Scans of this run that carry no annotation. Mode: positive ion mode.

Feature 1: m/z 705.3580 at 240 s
strong (>30%): 155.0800 225.0967 235.1171 399.2571
medium (5-30%): 110.0701 136.0744 152.0800 166.0609 167.0918 195.0871 197.1013 207.1220 208.0701 226.0992 240.1703 245.1849 268.1644 372.1644 373.1654 398.1805 400.2618 424.7014 425.2036 501.2050 562.3167 614.2916 640.3101 705.3585

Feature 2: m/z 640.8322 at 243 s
strong (>30%): 263.1373 333.0621
medium (5-30%): 70.0653 86.0945 110.0709 136.0758 155.0790 166.0855 183.1468 195.1097 212.1368 226.1188 233.1242 252.1320 261.1224 264.1415 295.1678 323.1687 337.2182 408.2612 434.2743 436.2532 505.3096 533.3038 534.3044 585.2974 586.3088 625.3304

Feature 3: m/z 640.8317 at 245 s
strong (>30%): 263.1381
medium (5-30%): 70.0651 110.0687 120.0793 129.1008 136.0743 188.1048 212.1344 226.1194 233.1277 235.1190 252.1314 264.1421 279.1344 305.1696 323.1663 365.2128 434.2733 436.2527 462.2650 505.3023 533.3066 534.3111 585.2979
weak (<5%): 261.1255 279.0901 282.1833 486.2296

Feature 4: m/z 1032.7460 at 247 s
strong (>30%): 136.0743 166.0853 226.1159 265.1166 267.1289 292.1281 355.1574 389.1780 614.2885 758.3708 758.8747 761.3073 856.4318 856.9315 857.4377 1028.5537 1029.5553
medium (5-30%): 120.0794 183.1480 211.1424 217.1327 245.1272 356.1580 390.1828 503.2213 517.1890 759.3774 842.4386

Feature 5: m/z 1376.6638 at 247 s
strong (>30%): 758.3718 758.8735 856.4307 856.9338 857.4346 1220.1057 1220.6105 1221.1155 1376.6541
medium (5-30%): 226.1159 265.1175 267.1324 296.0672 389.1816 536.2761 558.2558 645.2904 694.8448 759.3753 842.4351 1033.5148 1034.0111 1034.5145 1074.4813 1075.4797 1138.5771 1139.0829 1221.6128

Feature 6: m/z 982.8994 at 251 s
strong (>30%): 136.0744 248.0859 376.1841 411.1491 473.2361 570.2881 667.3373 861.4454 862.4464
medium (5-30%): 133.0604 231.0593 245.1283 249.1200 279.0962 279.1318 377.1878 394.2075 474.2414 521.2280 524.2325 548.2806 571.2882 580.2335 596.8057 597.3110 597.8077 668.3424 863.4600

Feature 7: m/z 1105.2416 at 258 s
strong (>30%): 376.1852 473.2370 570.2881 667.3419 861.4472 862.4500
medium (5-30%): 167.1168 195.1117 264.1688 279.1336 377.1877 474.2389 571.2921 668.3437 714.3779 714.8763 764.3939 785.0645 785.4031 817.7578 818.0903 818.4253 850.1074 850.4408 850.7786 875.4630 875.9618 1105.2357

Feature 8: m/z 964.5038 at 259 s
strong (>30%): 279.1328 376.1848 473.2368 474.2417 570.2882 667.3411 861.4440
medium (5-30%): 126.0541 167.1172 195.1109 217.1303 264.1699 302.1487 323.1696 331.1740 377.1842 400.2097 430.2454 458.2393 503.7719 561.2912 571.2939 668.3463 702.3554 725.3656 742.3931 764.3925 862.4477

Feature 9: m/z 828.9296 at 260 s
strong (>30%): 155.0805 195.1133 217.1306 279.1330 302.1465 323.1689 331.1749 376.1858 473.2392 570.2879 667.3395 714.3771 714.8797 715.3790
medium (5-30%): 70.0650 120.0785 129.1017 136.0754 212.1005 212.1386 292.1630 320.1564 377.1855 389.2158 423.1333 474.2346 668.3436 764.3943

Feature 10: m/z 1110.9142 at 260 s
strong (>30%): 279.1335 376.1833 473.2358 474.2397 570.2879 667.3406 861.4467 862.4464
medium (5-30%): 126.0548 167.1175 195.1117 264.1718 377.1893 571.2943 668.3430 714.3763 714.8759 817.7591 818.0942 818.4235 850.1042 850.4418 875.4540 875.9628 1104.5696 1104.9012 1105.2317 1105.5740

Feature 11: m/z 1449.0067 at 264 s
strong (>30%): 535.2841 729.3881 730.3915
medium (5-30%): 438.2317 439.2344 536.2868 614.3260 615.3258 632.3359 633.3395 731.3945 876.4548 877.4586 1258.9934 1259.3279 1259.6627
weak (<5%): 195.1116 226.1171 264.1689 341.1812 420.2224 517.2737 1258.6592 1259.9932 1444.4275 1444.7606 1445.0957 1449.0122

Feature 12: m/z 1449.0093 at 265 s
strong (>30%): 535.2845 729.3884 730.3917
medium (5-30%): 420.2218 438.2322 439.2361 536.2875 614.3258 632.3367 633.3397 731.3950 876.4570 877.4586 1258.9932 1259.3278 1259.6628
weak (<5%): 195.1116 226.1173 264.1693 341.1806 517.2739 615.3276 1258.6594 1259.9976 1444.4249 1444.7610 1445.0951 1449.0074

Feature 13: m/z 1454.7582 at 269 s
strong (>30%): 535.2837 729.3882 730.3916 1454.7581
medium (5-30%): 341.1808 420.2224 438.2326 439.2342 536.2864 614.3257 615.3273 632.3358 633.3402 731.3933 876.4559 877.4586 1258.9949 1259.3279 1259.6613
weak (<5%): 264.1688 517.2740 1258.6619 1259.9912 1444.7589 1448.7606 1449.0032 1449.2589 1449.5079

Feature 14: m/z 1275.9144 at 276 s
strong (>30%): 438.2320 535.2859 632.3388 696.3679 697.3718 729.3893 730.3906 1121.5809 1121.9198 1122.2533 1122.5894
medium (5-30%): 126.0538 195.1117 302.1477 323.1701 536.2849 614.3273 810.9073 860.4446 860.9442 1018.5283 1024.5221 1025.5253 1056.8845 1057.2177 1121.2499 1122.9255 1275.8997

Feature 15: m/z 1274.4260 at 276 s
strong (>30%): 438.2326 535.2858 632.3359 696.3683 729.3889 730.3908 1121.5830 1121.9193 1122.2529
medium (5-30%): 126.0541 195.1119 302.1497 420.2214 439.2347 536.2863 614.3272 633.3362 697.3716 860.4418 860.9438 1018.5299 1019.5344 1024.5234 1025.5232 1056.8842 1057.2209 1121.2502 1122.5840

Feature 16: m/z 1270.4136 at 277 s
strong (>30%): 438.2325 535.2836 632.3363 696.3672 729.3883 730.3922
medium (5-30%): 126.0540 167.1165 195.1116 302.1482 323.1704 420.2209 439.2345 536.2875 614.3282 615.3290 633.3386 697.3690 731.3975 860.4417 1018.5320 1019.5344 1024.5193 1025.5214 1121.2465 1121.5848 1121.9165 1122.2531

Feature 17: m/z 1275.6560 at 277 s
strong (>30%): 438.2330 535.2855 632.3346 696.3685 697.3707 729.3895 730.3940 1121.5830 1121.9178 1122.2538
medium (5-30%): 195.1118 233.1261 261.1214 302.1481 536.2897 614.3295 633.3380 860.4422 860.9435 1018.5366 1019.5314 1024.5242 1025.5234 1056.8833 1057.2150 1121.2504 1122.5831 1275.6583

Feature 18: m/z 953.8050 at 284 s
strong (>30%): 120.0799 136.0747
medium (5-30%): 86.0959 110.0709 119.0482 129.1015 137.0784 155.0799 159.0899 199.1796 201.1219 212.1008 297.1886 325.1862 612.7794 718.3264 718.8309 733.3679 774.8724 775.3618 789.9108 790.4189
weak (<5%): 70.0652 91.0531 121.0823 226.1165 613.2759 669.3395

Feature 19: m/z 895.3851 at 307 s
strong (>30%): 120.0793 136.0744
medium (5-30%): 70.0633 86.0965 91.0521 110.0702 119.0496 121.0845 129.1018 130.0664 137.0779 155.0818 159.0899 201.1207 212.1024 229.1183 246.1219 257.0888 257.1433 325.1851 627.8209 733.3675 733.8721 734.3696 789.9150 790.4075 790.9122
weak (<5%): 87.0531

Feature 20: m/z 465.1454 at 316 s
strong (>30%): 337.0206 393.0862
medium (5-30%): 135.0018 338.0379 394.0870 449.1521
weak (<5%): 129.0698

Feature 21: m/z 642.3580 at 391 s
strong (>30%): 188.0909 339.2881 558.3173
medium (5-30%): 122.0608 140.0699 152.0706 206.1004 220.0375 294.0718 313.2759 340.2922 341.2925 437.2045 449.2024 473.1990 489.1434 491.1416 540.3078 559.3146 588.3242
weak (<5%): 107.0845 337.2036 474.2982 492.2420 498.2571 606.3305

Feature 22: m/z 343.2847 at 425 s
strong (>30%): 264.2677
medium (5-30%): 124.9990 184.0726 252.2683 265.2704 296.3315 326.3405
weak (<5%): 82.0658 86.0948 109.0977 253.2691 282.2819 283.2796 297.3325 308.3285 309.3297

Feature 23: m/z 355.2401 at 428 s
strong (>30%): 184.0716 309.2342
medium (5-30%): 127.0297 185.0768 264.2676 265.2703 310.2369 355.2408
weak (<5%): 121.1008 128.0399 258.1660 266.2758 311.2452 337.2738

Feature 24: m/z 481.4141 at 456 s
strong (>30%): 481.4126
medium (5-30%): 96.0679 133.0856 140.0941 168.0569 207.1480 212.1138 276.2169
weak (<5%): 141.0944 155.0092 179.1204 180.1242 184.0754 193.1373 240.0250 264.2655 337.2024 345.2824

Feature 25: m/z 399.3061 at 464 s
strong (>30%): 399.3080
medium (5-30%): 184.0735 264.2689
weak (<5%): 209.0839 256.0039 379.3115 397.3229

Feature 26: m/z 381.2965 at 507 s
strong (>30%): 185.0110 381.2960
medium (5-30%): 130.9995 132.9954 140.9940 142.9992 144.9935 152.9926 153.0200 157.0139 167.0364 169.0148 169.0281 170.9954 172.9902 174.9893 176.9864 181.0497 183.0300 184.9839 187.0056 189.0052 191.0002 195.0668 198.9989 199.0251 203.0199 205.0174

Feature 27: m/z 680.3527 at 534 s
strong (>30%): 178.0317 680.3548
medium (5-30%): 150.0366 179.0346 310.0899 337.2661 338.2701 370.1104 488.2807 620.3396
weak (<5%): 137.0562 180.0278 282.2817 311.0948 489.2759 490.2759 536.5115 538.4710 621.3285 677.4922 678.4745

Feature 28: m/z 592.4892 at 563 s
strong (>30%): 142.9379 592.4899
weak (<5%): 95.0837 264.2719 310.3098 327.3336 511.2745 589.4319 589.5609 590.4171 590.4559

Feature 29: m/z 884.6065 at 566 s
strong (>30%): 884.6068
weak (<5%): 184.0738 264.2690

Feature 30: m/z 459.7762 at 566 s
strong (>30%): 264.2681
medium (5-30%): 85.0291 127.0381 160.9743 172.9557 176.9691 198.0407 200.9691 202.0177 216.0531 218.9793 226.0718 236.9891 238.9887 252.2724 265.2725 279.0007 339.2094 340.2184 341.1971 381.0300 410.2159
weak (<5%): 97.0283 170.9648 184.0295 220.9758 282.2755 457.3413

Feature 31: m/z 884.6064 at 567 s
strong (>30%): 884.6063
weak (<5%): 184.0724 722.5527

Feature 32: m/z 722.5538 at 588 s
strong (>30%): 722.5543
medium (5-30%): 539.5219
weak (<5%): 184.0729 185.0771 266.2855 267.2847 272.2580 273.2620 284.2943 285.2964 361.2722 521.5125 538.5184 540.5230 556.5333 557.5331 558.5434 578.5203 719.6497

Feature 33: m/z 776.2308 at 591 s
strong (>30%): 184.0732 223.0636 299.0621 355.0703 356.0707 359.0294
medium (5-30%): 149.0444 224.0644 225.0439 266.9996 281.0507 285.0103 286.0102 297.0826 300.0623 301.0608 341.0171 357.0666 360.0301 361.0259 371.1012 372.1020 373.0950 429.0893 430.0872 431.0902 445.1211 446.1196

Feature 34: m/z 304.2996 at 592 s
strong (>30%): 304.3018
medium (5-30%): 80.0496 81.0525 284.2937 302.3052

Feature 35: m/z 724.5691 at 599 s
strong (>30%): 724.5695
weak (<5%): 184.0737 285.2414 441.2462 469.2740 495.2843 523.3209 685.4285 721.6351 722.4819 722.5328

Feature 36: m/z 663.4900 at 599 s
strong (>30%): 663.4904
medium (5-30%): 184.0718 262.2523 263.2611 280.2602 311.2918 421.2714 521.4521 522.4628 575.4981 576.4586 594.5045 645.4914 645.6072 646.6077 660.4988 660.5885 661.4747 661.5419

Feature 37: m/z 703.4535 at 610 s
strong (>30%): 703.4527
medium (5-30%): 184.0733
weak (<5%): 86.0955 119.0851 121.1007 169.0459 181.0839 185.0773 223.0614 264.2678 282.2764 299.0582 355.0658 371.0956 419.1894 455.3452 522.5266 534.4227 559.4703 560.4711 635.4643 636.4586 670.4781 700.5016 700.6561 701.4268 701.5641 701.7935

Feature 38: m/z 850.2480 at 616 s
strong (>30%): 355.0688 356.0702
medium (5-30%): 149.0447 223.0638 224.0618 225.0434 266.9980 281.0509 282.0507 285.0078 297.0801 299.0606 300.0630 341.0167 342.0218 357.0661 359.0268 360.0271 361.0258 371.1012 372.1021 373.0946 429.0875 430.0888 431.0844 445.1213 446.1218
weak (<5%): 286.0072

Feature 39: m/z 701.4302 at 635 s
strong (>30%): 645.3655 646.3693
medium (5-30%): 184.0731 195.0967 228.1488 285.0080 497.2738 535.4365 536.4367 647.3780 698.6482 699.5282 699.5858 699.6505 701.4273
weak (<5%): 209.0748 341.0201 359.0265 429.0814 496.2684 698.5618 699.4485

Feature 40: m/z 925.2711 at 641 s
strong (>30%): 355.0696 371.1011
medium (5-30%): 223.0635 225.0434 266.9980 281.0538 285.0106 297.0834 299.0615 300.0620 301.0579 341.0176 356.0708 357.0682 359.0265 360.0316 361.0250 372.1024 373.0937 429.0883 430.0852 431.0863 445.1196 446.1210
weak (<5%): 149.0445 224.0654 415.0359 503.1057

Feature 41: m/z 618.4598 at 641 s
strong (>30%): 560.5013 561.5037
medium (5-30%): 80.9475 373.2848 477.9914 540.0092 561.4540 562.5129 615.5088 616.5112
weak (<5%): 82.9459 97.1012 123.0416 193.0824 331.9541 356.3103 374.2831 455.9838 558.0175 561.3479 562.4440 616.5793

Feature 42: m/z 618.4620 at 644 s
strong (>30%): 540.0071 560.4985 561.5048 615.5760
medium (5-30%): 80.9464 121.0628 197.0769 289.9440 301.1999 323.1465 352.9475 353.1543 477.9905 517.4783 549.4483 558.0104 561.4525 601.5208 615.5075 615.6346 616.4660 616.5327 616.5825 618.4604

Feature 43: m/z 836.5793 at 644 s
strong (>30%): 836.5766
medium (5-30%): 307.2592 309.2770 613.4800 614.4857
weak (<5%): 135.1181 305.2409

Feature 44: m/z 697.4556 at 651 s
strong (>30%): 639.4979 640.4998
medium (5-30%): 80.9485 82.9456 641.5059 695.6122
weak (<5%): 267.1229 599.4713 599.5032 695.5620

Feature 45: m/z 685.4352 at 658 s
strong (>30%): 685.4345
weak (<5%): 562.5147

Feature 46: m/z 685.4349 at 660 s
strong (>30%): 685.4349

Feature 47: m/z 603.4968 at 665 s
strong (>30%): 603.4952
medium (5-30%): 559.5027 589.5157 601.4759 601.5374
weak (<5%): 600.5355

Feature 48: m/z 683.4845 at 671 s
strong (>30%): 615.4948 616.4987
medium (5-30%): 617.5060 680.4195 680.5571 680.9755 681.4601 681.5720 683.4793

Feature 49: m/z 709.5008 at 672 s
strong (>30%): 641.5114 642.5114
medium (5-30%): 643.5140
weak (<5%): 644.5220 707.1698 707.5048 707.5455

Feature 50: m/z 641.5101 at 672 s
strong (>30%): 283.2631 311.2978 641.5098
medium (5-30%): 284.2615 620.6273 621.6360 638.6035 639.6113
weak (<5%): 639.4081

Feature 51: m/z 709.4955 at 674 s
strong (>30%): 641.5112 642.5173
medium (5-30%): 283.2622 589.4807 643.5246 650.5648 706.5323 707.1608

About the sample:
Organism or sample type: Homo sapiens
MS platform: maXis
Sample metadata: time: time point 4; extract: methanol; material: saliva
Title: SEED - Saliva Metabolomics
Keywords: SEED, Saliva
Repository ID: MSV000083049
